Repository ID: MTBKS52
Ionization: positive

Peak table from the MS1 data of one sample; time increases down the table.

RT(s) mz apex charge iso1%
1028 672.646 1.3e2 - -
1028 631.604 1.1e2 - -
1028 603.559 1.1e2 - -
1028 629.578 9.5e1 - -
1028 469.935 5.2e1 - -
1028 471.339 2.5e1 - -
1028 534.507 1.1e2 - -
1028 103.962 2.7e1 - -
1029 265.972 9.7e1 - -
1029 561.526 8.2e1 - -
1029 733.701 5.4e1 - -
1029 401.945 4.0e1 - -
1029 605.589 1.3e2 - -
1029 747.535 1.1e2 - -
1029 577.556 1.0e2 - -
1029 1347.893 5.4e1 - -
1029 313.240 3.2e1 - -
1029 777.790 2.5e1 - -
1030 115.089 9.5e1 - -
1030 597.614 9.4e1 - -
1030 587.538 7.7e1 - -
1030 702.421 4.5e1 - -
1030 702.684 1.1e2 - -
1030 677.668 1.0e2 - -
1030 573.514 7.4e1 - -
1030 668.687 6.7e1 - -
1030 483.473 3.0e1 - -
1031 642.599 1.2e2 - -
1031 589.553 1.1e2 - -
1031 520.494 9.2e1 - -
1031 838.841 5.3e1 - -
1031 265.969 1.1e2 - -
1031 700.674 9.3e1 - -
1031 701.677 7.5e1 - -
1031 583.606 7.0e1 - -
1031 1083.803 3.3e1 - -
1032 551.536 1.1e2 - -
1032 510.513 1.1e2 - -
1032 600.563 9.6e1 - -
1032 539.541 8.9e1 - -
1032 541.546 5.3e1 - -
1032 497.478 3.9e1 - -
1032 560.521 1.2e2 - -
1032 362.938 1.1e2 - -
1032 716.708 9.7e1 - -
1032 627.584 9.3e1 - -
1032 144.989 8.4e1 - -
1032 506.479 7.5e1 - -
1032 717.682 6.4e1 - -
1032 544.479 6.3e1 - -
1032 719.692 4.3e1 - -
1032 767.720 3.0e1 - -
1033 647.630 1.2e2 - -
1033 591.570 1.2e2 - -
1033 422.335 1.1e2 - -
1033 575.531 1.0e2 - -
1033 598.602 9.5e1 - -
1033 492.455 5.3e1 - -
1033 725.728 3.5e1 - -
1034 687.662 9.3e1 - -
1034 549.522 8.7e1 - -
1034 555.577 6.6e1 - -
1034 684.218 4.4e1 - -
1034 637.641 1.3e2 - -
1034 656.614 1.1e2 - -
1034 628.593 1.1e2 - -
1034 730.721 8.5e1 - -
1034 558.504 6.3e1 - -
1034 531.447 5.7e1 - -
1034 406.340 5.4e1 - -
1034 452.452 2.7e1 - -
1035 719.712 6.5e1 - -
1035 514.528 5.9e1 - -
1035 711.666 5.6e1 - -
1035 645.615 1.2e2 - -
1035 684.651 1.0e2 - -
1035 508.493 9.8e1 - -
1035 671.632 9.4e1 - -
1036 601.555 8.3e1 - -
1036 413.275 8.1e1 - -
1036 705.695 7.4e1 - -
1036 438.410 3.7e1 - -
1036 527.437 3.6e1 - -
1036 486.280 3.3e1 - -
1036 591.564 1.2e2 - -
1036 631.594 1.2e2 - -
1036 659.627 1.1e2 - -
1036 510.511 1.1e2 - -
1036 547.503 7.7e1 - -
1036 712.679 7.6e1 - -
1036 478.449 3.8e1 - -
1037 265.968 1.1e2 - -
1037 577.549 1.1e2 - -
1037 706.720 9.9e1 - -
1037 338.351 9.5e1 - -
1037 597.605 9.4e1 - -
1037 689.684 9.3e1 - -
1037 522.507 1.2e2 - -
1037 688.668 1.1e2 - -
1037 617.585 1.1e2 - -
1037 487.368 8.8e1 - -
1037 587.542 7.8e1 - -
1037 906.821 6.3e1 - -
1037 528.518 6.1e1 - -
1038 603.570 1.1e2 - -
1038 670.617 8.9e1 - -
1038 583.590 7.7e1 - -
1038 634.888 7.4e1 - -
1038 641.579 7.4e1 - -
1038 103.957 2.5e1 - -
1038 661.652 1.1e2 - -
1038 551.533 1.0e2 - -
1038 549.515 9.3e1 - -
1038 693.684 9.0e1 - -
1038 498.504 7.3e1 - -
1038 406.334 6.1e1 - -
1039 628.579 1.2e2 - -
1039 600.559 1.0e2 - -
1039 704.708 1.2e2 - -
1039 691.683 9.7e1 - -
1039 702.873 9.1e1 - -
1039 508.485 8.6e1 - -
1039 698.655 8.5e1 - -
1039 838.842 6.9e1 - -
1039 469.924 6.0e1 - -
1039 521.486 5.8e1 - -
1039 511.505 5.4e1 - -
1039 605.921 4.1e1 - -
1039 503.440 2.9e1 - -
1040 563.540 9.5e1 - -
1040 555.568 6.4e1 - -
1040 1042.810 2.9e1 - -
1040 494.481 6.8e1 - -
1040 726.689 6.6e1 - -
1040 505.467 4.5e1 - -
1040 796.781 3.6e1 - -
1041 677.657 1.1e2 - -
1041 627.571 8.5e1 - -
1041 583.602 7.9e1 - -
1041 469.932 5.7e1 - -
1041 753.707 3.5e1 - -
1041 464.427 3.5e1 - -
1041 974.812 3.2e1 - -
1041 870.820 3.0e1 - -
1041 512.524 1.0e2 - -
1041 712.667 7.9e1 - -
1041 740.714 5.3e1 - -
1041 792.746 2.5e1 - -
1042 696.666 1.0e2 - -
1042 679.678 9.6e1 - -
1042 640.663 8.6e1 - -
1042 709.690 7.7e1 - -
1042 729.703 6.6e1 - -
1042 521.498 5.5e1 - -
1042 635.641 1.3e2 - -
1042 617.583 1.3e2 - -
1042 686.665 1.2e2 - -
1042 698.666 8.6e1 - -
1042 877.862 3.6e1 - -
1042 136.027 2.9e1 - -
1043 673.648 1.0e2 - -
1043 601.554 8.2e1 - -
1043 573.529 7.1e1 - -
1043 146.985 3.9e1 - -
1043 577.549 1.1e2 - -
1043 643.600 1.0e2 - -
1043 641.593 9.0e1 - -
1043 730.725 7.8e1 - -
1043 572.507 7.5e1 - -
1043 399.321 6.4e1 - -
1044 633.613 1.3e2 - -
1044 567.570 1.2e2 - -
1044 642.609 1.2e2 - -
1044 362.933 1.1e2 - -
1044 671.632 9.7e1 - -
1044 744.736 6.9e1 - -
1044 558.513 6.2e1 - -
1044 470.478 4.2e1 - -
1044 524.520 1.3e2 - -
1044 702.674 1.1e2 - -
1044 563.528 9.0e1 - -
1044 498.907 8.2e1 - -
1044 612.638 6.8e1 1 58
1044 555.565 6.8e1 - -
1044 938.783 3.1e1 - -
1045 518.473 5.7e1 - -
1045 649.644 1.3e2 - -
1045 672.642 1.3e2 - -
1045 716.702 1.2e2 - -
1045 587.527 8.2e1 - -
1045 520.480 7.3e1 - -
1045 401.936 3.7e1 - -
1045 803.778 2.7e1 - -
1045 103.955 2.3e1 - -
1046 655.617 8.1e1 - -
1046 774.779 3.6e1 - -
1046 591.570 1.2e2 - -
1046 615.557 1.0e2 - -
1046 714.698 8.8e1 - -
1046 512.524 8.8e1 - -
